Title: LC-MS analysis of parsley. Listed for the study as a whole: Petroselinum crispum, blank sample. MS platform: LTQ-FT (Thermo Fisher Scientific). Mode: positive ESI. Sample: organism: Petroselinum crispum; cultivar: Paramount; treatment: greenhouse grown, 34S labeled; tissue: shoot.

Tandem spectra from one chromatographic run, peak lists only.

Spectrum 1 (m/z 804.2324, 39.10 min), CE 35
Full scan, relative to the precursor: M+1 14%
dominant [> 50 %]: 301.1264; 302.0645; 303.0776
major [15–50 %]: 304.1595
minor [4–15 %]: 286.0635; 287.0833; 288.0150
trace [≤ 4 %]: 258.0410; 259.1487; 289.1144

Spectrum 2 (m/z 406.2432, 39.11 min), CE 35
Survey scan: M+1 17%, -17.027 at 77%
dominant [> 50 %]: 349.2505
minor [4–15 %]: 388.3895
trace [≤ 4 %]: 223.8144; 244.2877; 292.9455; 315.2842; 374.1913; 378.0366; 392.1882; 396.8973

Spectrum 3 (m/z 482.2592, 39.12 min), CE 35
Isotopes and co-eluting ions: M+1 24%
dominant [> 50 %]: 464.2110
major [15–50 %]: 300.0767; 318.1116; 423.2057; 428.7734; 438.1177; 446.3155; 446.9895; 465.2445
minor [4–15 %]: 267.1068; 274.1888; 282.2483; 335.0591; 391.6823; 424.0618; 436.8688; 443.9240; 473.4596

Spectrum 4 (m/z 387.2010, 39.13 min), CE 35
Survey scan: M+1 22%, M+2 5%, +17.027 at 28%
dominant [> 50 %]: 225.1523
major [15–50 %]: 166.8701; 369.1378
minor [4–15 %]: 139.1024; 203.1303; 206.9562; 313.3029; 327.1093; 343.1739; 355.1620
trace [≤ 4 %]: 193.1947; 267.1931; 271.0327; 311.3270; 314.2902; 315.1097; 351.2989; 371.0805

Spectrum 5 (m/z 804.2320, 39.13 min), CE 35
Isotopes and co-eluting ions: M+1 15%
dominant [> 50 %]: 301.1519; 302.1104; 303.0746
major [15–50 %]: 304.0978
minor [4–15 %]: 285.9898; 287.0629; 288.0660
trace [≤ 4 %]: 258.1819; 259.0798; 289.1433

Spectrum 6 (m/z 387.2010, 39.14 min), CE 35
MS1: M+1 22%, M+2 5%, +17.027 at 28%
dominant [> 50 %]: 371.0750
major [15–50 %]: 173.1276; 227.0409; 285.2788; 327.2490; 343.3192; 345.1604; 372.0420
minor [4–15 %]: 135.1069; 209.0959; 225.1160; 226.1968; 299.1071; 329.2408; 333.3378; 339.0712; 355.3650; 380.3643

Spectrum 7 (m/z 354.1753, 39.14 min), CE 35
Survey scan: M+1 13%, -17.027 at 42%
dominant [> 50 %]: 280.1476; 326.3480; 336.2381
major [15–50 %]: 296.7106; 310.1017; 337.1148
minor [4–15 %]: 197.1050; 227.0401; 269.8556; 283.1933; 284.1293; 290.3357; 293.7898; 301.2911; 307.1760; 312.1623; 339.1862; 340.0072

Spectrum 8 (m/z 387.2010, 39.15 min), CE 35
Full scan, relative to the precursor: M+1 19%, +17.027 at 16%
dominant [> 50 %]: 225.1450
major [15–50 %]: 167.0780; 327.2718; 369.1988
minor [4–15 %]: 193.1990; 207.0486; 211.0663; 227.1074; 266.9672; 314.9209; 340.8672; 343.0377; 350.9332; 355.3716
trace [≤ 4 %]: 159.1580; 188.9652; 221.9467; 378.1921

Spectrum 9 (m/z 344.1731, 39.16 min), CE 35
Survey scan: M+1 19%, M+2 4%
dominant [> 50 %]: 164.9457; 327.1592
major [15–50 %]: 147.0053; 181.9229; 298.0815; 308.3857; 326.1490
minor [4–15 %]: 180.1278; 281.1430; 309.1053; 315.1809
trace [≤ 4 %]: 152.0785; 163.0708; 211.1292; 250.0658; 324.1970

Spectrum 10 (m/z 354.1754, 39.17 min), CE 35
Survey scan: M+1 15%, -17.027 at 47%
dominant [> 50 %]: 280.2762; 336.1722
major [15–50 %]: 322.1872
minor [4–15 %]: 175.0088; 187.0355; 192.2189; 203.8719; 216.1431; 264.1333; 281.7679; 290.0867; 293.1075; 318.0586; 323.3348; 336.8549
trace [≤ 4 %]: 198.1225; 210.0853

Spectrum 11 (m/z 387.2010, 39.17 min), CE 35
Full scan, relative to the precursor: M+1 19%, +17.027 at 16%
dominant [> 50 %]: 371.0580
major [15–50 %]: 327.3332; 343.1170; 345.3433; 353.2434; 372.2662
minor [4–15 %]: 130.8752; 166.9805; 184.9950; 234.2045; 253.1539; 271.8813; 311.0348; 312.1972; 323.1795; 330.3080; 356.9594; 361.2233

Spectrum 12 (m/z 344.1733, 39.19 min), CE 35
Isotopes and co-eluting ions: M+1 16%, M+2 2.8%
dominant [> 50 %]: 146.8801; 165.0381; 327.1793
major [15–50 %]: 180.1140; 298.3134; 308.2526; 309.0191; 326.2197
minor [4–15 %]: 108.8688; 181.8172; 253.1781; 253.9641; 262.1985; 281.3468; 284.1992; 315.3835; 325.3130; 336.2582

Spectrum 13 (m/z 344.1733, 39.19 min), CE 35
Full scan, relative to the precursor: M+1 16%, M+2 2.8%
dominant [> 50 %]: 329.0491
major [15–50 %]: 328.3410
minor [4–15 %]: 137.9996; 166.0474; 166.8854; 292.7730; 300.2627; 327.6830
trace [≤ 4 %]: 137.0536; 163.0671; 182.9258; 183.9593

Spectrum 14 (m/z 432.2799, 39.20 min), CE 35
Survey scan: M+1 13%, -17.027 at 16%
dominant [> 50 %]: 415.1967

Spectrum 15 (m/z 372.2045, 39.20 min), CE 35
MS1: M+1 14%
dominant [> 50 %]: 291.2377; 354.2621
major [15–50 %]: 209.0003; 216.9984; 287.9406; 298.1608; 308.1789; 314.0615; 343.2377; 355.1552; 356.8332
minor [4–15 %]: 210.2274; 230.2005; 248.1317; 290.1906; 309.0020; 312.9007

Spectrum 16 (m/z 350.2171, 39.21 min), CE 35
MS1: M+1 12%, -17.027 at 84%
dominant [> 50 %]: 332.1497

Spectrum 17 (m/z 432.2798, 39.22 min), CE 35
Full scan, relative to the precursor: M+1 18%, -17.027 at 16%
dominant [> 50 %]: 415.1839

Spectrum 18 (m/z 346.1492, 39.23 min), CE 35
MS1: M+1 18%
dominant [> 50 %]: 328.9421
major [15–50 %]: 328.2517
minor [4–15 %]: 162.8998; 167.0367
trace [≤ 4 %]: 292.9870

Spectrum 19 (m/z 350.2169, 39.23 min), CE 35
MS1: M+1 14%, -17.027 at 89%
dominant [> 50 %]: 332.1204

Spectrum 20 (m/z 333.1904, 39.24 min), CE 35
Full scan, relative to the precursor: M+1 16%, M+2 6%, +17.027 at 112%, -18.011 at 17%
dominant [> 50 %]: 297.0406; 315.0839
major [15–50 %]: 135.0724; 261.1466; 279.1706
minor [4–15 %]: 127.0612; 144.9751; 162.8903; 170.9995; 229.1226; 231.0121; 243.1604; 249.0909
trace [≤ 4 %]: 188.9410; 193.1548; 201.1088; 219.1435; 289.1960

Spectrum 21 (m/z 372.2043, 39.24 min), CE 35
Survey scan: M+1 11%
dominant [> 50 %]: 354.1722; 355.0966; 362.7770
major [15–50 %]: 187.1014; 192.1172; 202.0645; 209.8107; 270.0251; 291.0833; 298.1166; 300.3623; 313.1177; 326.1663; 327.2151; 358.3946; 359.9056
minor [4–15 %]: 286.0963; 336.2863

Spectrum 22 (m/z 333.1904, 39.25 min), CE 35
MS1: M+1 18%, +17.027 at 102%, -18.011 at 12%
dominant [> 50 %]: 279.1195; 297.0165; 315.0733
major [15–50 %]: 135.1140; 261.1588
minor [4–15 %]: 144.8440; 162.8849; 229.1324; 243.2089; 249.1349
trace [≤ 4 %]: 126.9278; 159.0811; 171.1976; 193.0523; 201.1156; 231.1352; 233.2052; 271.1119

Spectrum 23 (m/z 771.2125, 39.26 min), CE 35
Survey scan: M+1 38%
dominant [> 50 %]: 301.0966
minor [4–15 %]: 271.0827; 286.1190
trace [≤ 4 %]: 229.1497; 258.1584

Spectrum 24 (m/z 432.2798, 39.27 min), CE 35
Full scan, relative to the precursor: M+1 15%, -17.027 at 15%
dominant [> 50 %]: 416.2832
major [15–50 %]: 415.1577
minor [4–15 %]: 271.0896

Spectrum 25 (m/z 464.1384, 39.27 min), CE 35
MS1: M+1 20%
dominant [> 50 %]: 302.0976
major [15–50 %]: 213.0622
trace [≤ 4 %]: 215.0228; 284.9302; 375.0824; 446.2369

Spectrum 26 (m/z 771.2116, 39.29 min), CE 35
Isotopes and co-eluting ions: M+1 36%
dominant [> 50 %]: 301.0918
minor [4–15 %]: 286.0589
trace [≤ 4 %]: 229.0643; 257.0213; 258.1253; 271.0714

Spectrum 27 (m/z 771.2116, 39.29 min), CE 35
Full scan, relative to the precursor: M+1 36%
dominant [> 50 %]: 301.1274; 302.1992
minor [4–15 %]: 258.0524; 286.0956
trace [≤ 4 %]: 229.0793; 230.0292; 257.0298; 268.0809; 271.0696; 287.0706

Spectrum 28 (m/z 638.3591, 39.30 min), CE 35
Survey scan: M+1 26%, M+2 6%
dominant [> 50 %]: 459.1551
major [15–50 %]: 385.1423

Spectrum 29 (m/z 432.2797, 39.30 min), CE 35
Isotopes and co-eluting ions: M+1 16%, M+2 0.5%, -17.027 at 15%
dominant [> 50 %]: 416.2233
major [15–50 %]: 415.1519

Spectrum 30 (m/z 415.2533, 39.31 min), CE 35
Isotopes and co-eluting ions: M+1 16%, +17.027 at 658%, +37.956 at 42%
dominant [> 50 %]: 133.0657; 177.1078
major [15–50 %]: 221.0730; 265.0318; 309.1186; 327.2348; 371.2498; 397.1939
minor [4–15 %]: 239.1237; 283.1197; 353.2021
trace [≤ 4 %]: 131.0221; 174.8769; 223.1446; 235.2299; 341.3383

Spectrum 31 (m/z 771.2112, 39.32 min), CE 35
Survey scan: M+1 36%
dominant [> 50 %]: 301.1396
major [15–50 %]: 302.1075
minor [4–15 %]: 258.0019; 286.0518
trace [≤ 4 %]: 229.0852; 230.0709; 257.0492; 268.0547; 287.1470

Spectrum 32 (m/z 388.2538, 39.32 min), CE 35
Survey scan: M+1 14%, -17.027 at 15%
dominant [> 50 %]: 371.2018

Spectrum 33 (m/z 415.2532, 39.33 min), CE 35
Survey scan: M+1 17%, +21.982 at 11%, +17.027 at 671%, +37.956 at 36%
dominant [> 50 %]: 133.0149; 177.0152
major [15–50 %]: 220.9941; 264.9734; 309.0599; 327.1461; 371.1763; 397.1509
minor [4–15 %]: 175.0067; 239.1861; 283.1569; 353.0835
trace [≤ 4 %]: 130.9589; 195.0692; 219.0166; 223.2030; 267.2131

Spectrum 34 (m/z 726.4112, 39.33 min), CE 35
dominant [> 50 %]: 547.1996
trace [≤ 4 %]: 353.1643; 459.2347; 503.3105

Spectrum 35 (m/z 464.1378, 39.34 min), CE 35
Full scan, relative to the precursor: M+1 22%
dominant [> 50 %]: 302.0040
major [15–50 %]: 213.0152
trace [≤ 4 %]: 215.0726; 375.1068; 446.2343

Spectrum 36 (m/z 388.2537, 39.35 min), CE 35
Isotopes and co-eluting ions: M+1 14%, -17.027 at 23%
dominant [> 50 %]: 371.1265

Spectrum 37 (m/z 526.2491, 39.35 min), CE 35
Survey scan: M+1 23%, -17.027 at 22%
dominant [> 50 %]: 364.1439; 480.4933; 508.1890
major [15–50 %]: 185.0552; 335.2790; 338.8725; 390.2277; 440.9576; 452.1348; 462.4034; 468.4114; 482.5891; 490.4606; 491.4387; 509.4299; 511.1680
minor [4–15 %]: 275.2045; 473.0729

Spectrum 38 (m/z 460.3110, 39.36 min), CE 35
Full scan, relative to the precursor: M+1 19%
dominant [> 50 %]: 415.2273
trace [≤ 4 %]: 177.0090; 221.0869; 309.1173; 327.2493; 371.3462

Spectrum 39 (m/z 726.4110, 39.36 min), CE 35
dominant [> 50 %]: 547.1671
trace [≤ 4 %]: 459.2543; 503.3014

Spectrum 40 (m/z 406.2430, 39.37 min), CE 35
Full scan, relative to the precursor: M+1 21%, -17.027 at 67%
dominant [> 50 %]: 244.1073; 348.1756; 349.2711; 387.7840
major [15–50 %]: 230.8856; 282.0007; 285.0891; 306.0159; 314.3882; 343.9886; 352.1887; 359.9433; 364.3065; 379.1889
minor [4–15 %]: 239.2590; 268.1426; 277.3058; 322.9241

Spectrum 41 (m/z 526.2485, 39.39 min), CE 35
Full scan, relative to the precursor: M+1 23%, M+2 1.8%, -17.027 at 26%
dominant [> 50 %]: 468.2999; 508.0245
major [15–50 %]: 333.1808; 348.1720; 360.2496; 410.0984; 467.3757; 469.4777; 482.3335; 509.1420
minor [4–15 %]: 198.9084; 201.1274; 399.0967; 409.3116; 472.3671; 480.3339; 489.8950; 495.4673

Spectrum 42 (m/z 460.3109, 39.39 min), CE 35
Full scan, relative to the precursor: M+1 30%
dominant [> 50 %]: 415.2379
trace [≤ 4 %]: 132.9897; 177.0729; 221.0160; 309.1100; 327.2582; 371.2133

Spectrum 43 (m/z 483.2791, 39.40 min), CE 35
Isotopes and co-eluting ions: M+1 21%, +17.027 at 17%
dominant [> 50 %]: 465.2713
major [15–50 %]: 303.1646; 321.1476; 447.1718
minor [4–15 %]: 285.1770; 438.8556; 439.4607
trace [≤ 4 %]: 207.0853; 307.1460; 335.2743; 406.2895; 455.3479; 473.8432

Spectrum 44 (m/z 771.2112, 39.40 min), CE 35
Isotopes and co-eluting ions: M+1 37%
dominant [> 50 %]: 301.0601; 302.1311; 303.1973
major [15–50 %]: 286.2365
minor [4–15 %]: 230.1548; 258.1695
trace [≤ 4 %]: 229.0344; 257.0799; 259.1469; 268.0447; 287.1548

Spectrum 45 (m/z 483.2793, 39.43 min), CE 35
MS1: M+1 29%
dominant [> 50 %]: 465.2065
major [15–50 %]: 321.1021; 447.1894
minor [4–15 %]: 303.1371; 335.2224; 439.1717
trace [≤ 4 %]: 267.0190; 316.9963

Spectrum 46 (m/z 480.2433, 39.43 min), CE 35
dominant [> 50 %]: 462.1673
major [15–50 %]: 318.1920; 463.1996; 469.9444
minor [4–15 %]: 211.1264; 244.2929; 259.9571; 287.1273; 295.1870; 317.2392; 348.2612; 351.2169; 365.1446; 399.3989; 400.1725; 408.1057; 441.0742; 449.0281

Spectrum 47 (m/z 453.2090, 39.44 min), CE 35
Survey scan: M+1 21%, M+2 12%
dominant [> 50 %]: 435.2878
major [15–50 %]: 289.2808; 409.2230
minor [4–15 %]: 201.0840; 230.1241; 240.8307; 245.1665; 291.1930; 356.3665; 372.1281; 382.1307; 388.7205; 400.1053; 408.1393; 415.8615; 417.8022; 434.2757; 444.3445

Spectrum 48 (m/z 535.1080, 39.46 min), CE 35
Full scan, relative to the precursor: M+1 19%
dominant [> 50 %]: 287.0754
minor [4–15 %]: 449.0581

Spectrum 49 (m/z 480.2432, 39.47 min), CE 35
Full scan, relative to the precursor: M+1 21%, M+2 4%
dominant [> 50 %]: 318.1330
major [15–50 %]: 286.9659; 290.2508; 310.1220; 322.1392; 332.9498; 408.3446; 432.4244; 436.2858; 447.9515; 451.9589; 462.2836
minor [4–15 %]: 237.0533; 255.8552; 300.3600; 317.3418; 406.0333; 427.0511

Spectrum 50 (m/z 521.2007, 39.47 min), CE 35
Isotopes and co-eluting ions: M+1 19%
dominant [> 50 %]: 503.1339; 504.2546
major [15–50 %]: 341.2333; 393.3275
minor [4–15 %]: 271.0931; 273.1516; 315.1526; 327.0554; 342.2375; 345.3105; 358.2565; 359.1887; 401.0487; 440.5298; 446.4991; 477.4257; 485.0823; 488.9758

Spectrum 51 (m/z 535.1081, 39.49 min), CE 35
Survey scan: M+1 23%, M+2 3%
dominant [> 50 %]: 287.0934
minor [4–15 %]: 449.0889

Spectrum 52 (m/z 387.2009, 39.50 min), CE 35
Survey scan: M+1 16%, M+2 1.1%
dominant [> 50 %]: 371.1502
trace [≤ 4 %]: 297.2504

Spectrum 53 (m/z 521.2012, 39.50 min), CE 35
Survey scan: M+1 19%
dominant [> 50 %]: 503.2373; 504.2917
major [15–50 %]: 230.2803; 342.2766; 345.3354; 359.1824; 392.2620; 393.3842; 433.3557; 468.1200; 477.3356; 512.2359
minor [4–15 %]: 271.0186; 272.8750; 458.4827; 485.4324; 486.6927; 502.2757

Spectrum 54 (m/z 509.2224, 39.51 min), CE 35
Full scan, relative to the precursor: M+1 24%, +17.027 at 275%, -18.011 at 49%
dominant [> 50 %]: 333.2089; 491.3000
major [15–50 %]: 347.3460; 451.2969
minor [4–15 %]: 289.3018; 315.6575; 329.2227; 334.2280; 377.8127; 395.9996; 473.4804; 490.6995
trace [≤ 4 %]: 263.2418; 271.1526; 325.2355; 378.9803; 383.3594; 389.2929

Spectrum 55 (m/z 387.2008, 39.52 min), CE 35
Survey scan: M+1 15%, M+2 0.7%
dominant [> 50 %]: 371.1494

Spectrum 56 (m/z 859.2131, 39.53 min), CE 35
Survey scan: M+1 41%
dominant [> 50 %]: 565.1516; 697.0351; 727.0169
major [15–50 %]: 317.1315; 479.1149
minor [4–15 %]: 611.2536; 641.1144
trace [≤ 4 %]: 302.1968; 449.1508; 521.2476; 564.5498; 653.2696; 709.0948; 773.0064; 841.3173

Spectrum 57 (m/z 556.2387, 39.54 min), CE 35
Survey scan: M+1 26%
dominant [> 50 %]: 538.2501
major [15–50 %]: 308.0786; 539.2983; 547.3260
minor [4–15 %]: 290.3273; 394.3708; 424.4620; 440.9718; 454.0414; 458.7596; 484.1611; 494.2610; 511.9963; 520.2401; 521.2690; 525.4319; 527.6511; 537.2782

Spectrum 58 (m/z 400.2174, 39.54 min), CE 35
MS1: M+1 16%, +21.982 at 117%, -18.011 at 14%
dominant [> 50 %]: 357.2911; 382.2212
major [15–50 %]: 190.9729; 220.9313; 225.1666; 238.2544; 279.2007; 295.0125; 326.1488; 340.1923; 341.1869; 354.1360; 356.3820; 370.9930; 383.2255; 384.9647; 388.8337; 391.0187

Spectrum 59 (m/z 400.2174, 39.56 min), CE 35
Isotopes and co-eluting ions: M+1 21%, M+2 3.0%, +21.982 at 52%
dominant [> 50 %]: 382.3221
major [15–50 %]: 227.1512; 238.0100; 274.9639; 285.3127; 299.3196; 357.3640; 373.3208; 383.1516; 385.0823
minor [4–15 %]: 147.1749; 220.9970; 240.1138; 259.1974; 289.1832; 341.1545; 342.3025; 355.1114

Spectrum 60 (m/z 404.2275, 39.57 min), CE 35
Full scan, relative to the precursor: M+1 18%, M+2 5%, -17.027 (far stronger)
dominant [> 50 %]: 156.0474
major [15–50 %]: 323.0062
minor [4–15 %]: 138.0686; 191.1970; 215.1252; 224.1653; 290.9304; 301.1107; 318.2438; 337.9730; 339.1487; 344.1414; 357.3288; 360.0272; 365.8913; 369.1000; 376.1498; 385.9031

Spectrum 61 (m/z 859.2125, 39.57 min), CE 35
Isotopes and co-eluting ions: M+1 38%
dominant [> 50 %]: 317.1494; 565.0632; 697.1439; 727.0569
major [15–50 %]: 479.1058
minor [4–15 %]: 521.0254; 611.1617
trace [≤ 4 %]: 449.1437; 641.1714; 773.0118; 840.9774

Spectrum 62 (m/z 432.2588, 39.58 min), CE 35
dominant [> 50 %]: 415.2309
major [15–50 %]: 345.0316; 387.2192; 402.2733; 413.9850
minor [4–15 %]: 204.1743; 209.1977; 225.0166; 261.9327; 270.2223; 276.0063; 313.9770; 342.3152; 369.3041; 370.2126; 386.1942; 403.4036; 405.1474

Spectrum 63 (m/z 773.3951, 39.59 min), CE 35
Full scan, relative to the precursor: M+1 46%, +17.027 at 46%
dominant [> 50 %]: 301.0760; 302.1083; 303.1888; 755.2596
major [15–50 %]: 271.0256; 272.0790; 286.1015; 611.2419
minor [4–15 %]: 230.0298; 256.7789; 257.9981; 396.0529; 558.5542; 605.0703; 677.1743; 684.8210; 725.8096; 729.0546

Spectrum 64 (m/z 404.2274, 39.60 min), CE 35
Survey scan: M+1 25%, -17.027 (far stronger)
dominant [> 50 %]: 156.0211
major [15–50 %]: 138.1214; 242.1490; 338.1702; 385.9466
minor [4–15 %]: 188.8992; 213.1175; 230.1337; 283.1106; 294.1890; 301.1978; 310.8104; 323.1115; 332.7742; 339.0587; 358.2943; 387.0276; 395.2021

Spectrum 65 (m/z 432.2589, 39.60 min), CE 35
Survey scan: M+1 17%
dominant [> 50 %]: 415.1490
major [15–50 %]: 340.2198; 345.0121; 358.2524; 374.4539; 387.3902; 388.2484; 396.1970; 414.2521; 422.9286
minor [4–15 %]: 184.0717; 263.9419; 276.3202; 327.2685; 373.4075; 390.4414; 391.4253; 397.1083

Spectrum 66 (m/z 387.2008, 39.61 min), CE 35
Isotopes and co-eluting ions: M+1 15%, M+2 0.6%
dominant [> 50 %]: 371.1188
major [15–50 %]: 226.9887; 315.0822; 345.1064; 361.2643; 372.2131
minor [4–15 %]: 140.9758; 209.1054; 231.0616; 243.1201; 285.2147; 329.1330; 332.9908; 340.1190; 344.3253; 346.8751; 353.1450; 356.9185

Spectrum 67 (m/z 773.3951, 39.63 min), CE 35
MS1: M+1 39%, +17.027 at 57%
dominant [> 50 %]: 301.0762; 302.1860
major [15–50 %]: 286.1898; 303.1597; 641.0829; 658.3234; 719.3055; 737.5875; 755.3679
minor [4–15 %]: 229.1735; 258.2038; 265.1805; 268.2292; 317.3622; 399.4883; 531.0291; 549.1257; 754.7535

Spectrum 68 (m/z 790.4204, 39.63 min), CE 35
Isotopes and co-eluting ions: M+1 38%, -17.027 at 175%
dominant [> 50 %]: 746.5398; 772.4865
major [15–50 %]: 408.2004; 559.7143; 574.2376; 610.8969; 614.5880; 628.2557; 633.3410; 652.2686; 658.2729; 674.8799; 684.4268; 728.3990; 731.5344; 737.0084; 755.1948; 758.1255

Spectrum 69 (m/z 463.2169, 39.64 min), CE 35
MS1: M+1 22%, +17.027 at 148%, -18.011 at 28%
dominant [> 50 %]: 301.1354
major [15–50 %]: 419.2732; 445.1775
minor [4–15 %]: 349.3189; 410.0708; 454.1937
trace [≤ 4 %]: 295.0727; 316.2835; 322.1829; 343.1214; 403.3532

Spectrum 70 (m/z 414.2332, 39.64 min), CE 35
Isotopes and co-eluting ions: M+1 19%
dominant [> 50 %]: 235.1087
minor [4–15 %]: 133.0854; 165.1221; 252.2381; 333.0712; 382.0601
trace [≤ 4 %]: 146.9331; 256.2149; 287.0539; 317.2668; 352.4272; 360.2308; 397.3027

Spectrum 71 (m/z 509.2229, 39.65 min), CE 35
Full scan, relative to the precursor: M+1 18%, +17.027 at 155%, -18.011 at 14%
dominant [> 50 %]: 332.9758; 347.1829; 491.2096
major [15–50 %]: 451.3224
minor [4–15 %]: 329.3163; 361.3438; 391.2389; 420.6844; 428.1531; 452.5189; 473.3324; 489.0800; 492.3289; 497.8571; 500.2139
trace [≤ 4 %]: 376.8809; 462.4991; 465.4749

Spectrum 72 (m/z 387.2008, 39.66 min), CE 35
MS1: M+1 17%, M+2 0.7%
dominant [> 50 %]: 207.0617
major [15–50 %]: 193.1479; 224.8455; 343.1760; 369.1098
minor [4–15 %]: 112.9502; 128.0605; 149.0866; 156.1987; 189.0231; 203.2128; 233.9601; 250.1672; 309.1530; 328.2177; 330.1370; 351.1425; 359.0834

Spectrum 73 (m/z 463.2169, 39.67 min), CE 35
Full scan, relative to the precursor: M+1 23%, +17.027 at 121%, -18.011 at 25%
dominant [> 50 %]: 301.1345
major [15–50 %]: 419.3200; 445.2331
minor [4–15 %]: 331.1674
trace [≤ 4 %]: 287.1153; 348.9698; 417.2720; 435.5056; 446.3971

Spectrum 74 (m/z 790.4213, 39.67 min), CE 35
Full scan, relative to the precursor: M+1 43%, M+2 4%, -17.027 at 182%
dominant [> 50 %]: 746.3508
major [15–50 %]: 287.2290; 301.0930; 336.2428; 398.1132; 406.0818; 415.9479; 598.7632; 658.3318; 728.3562; 747.7435; 754.2271; 772.1120; 773.6241
minor [4–15 %]: 339.3796; 413.9293; 610.0189; 627.9526
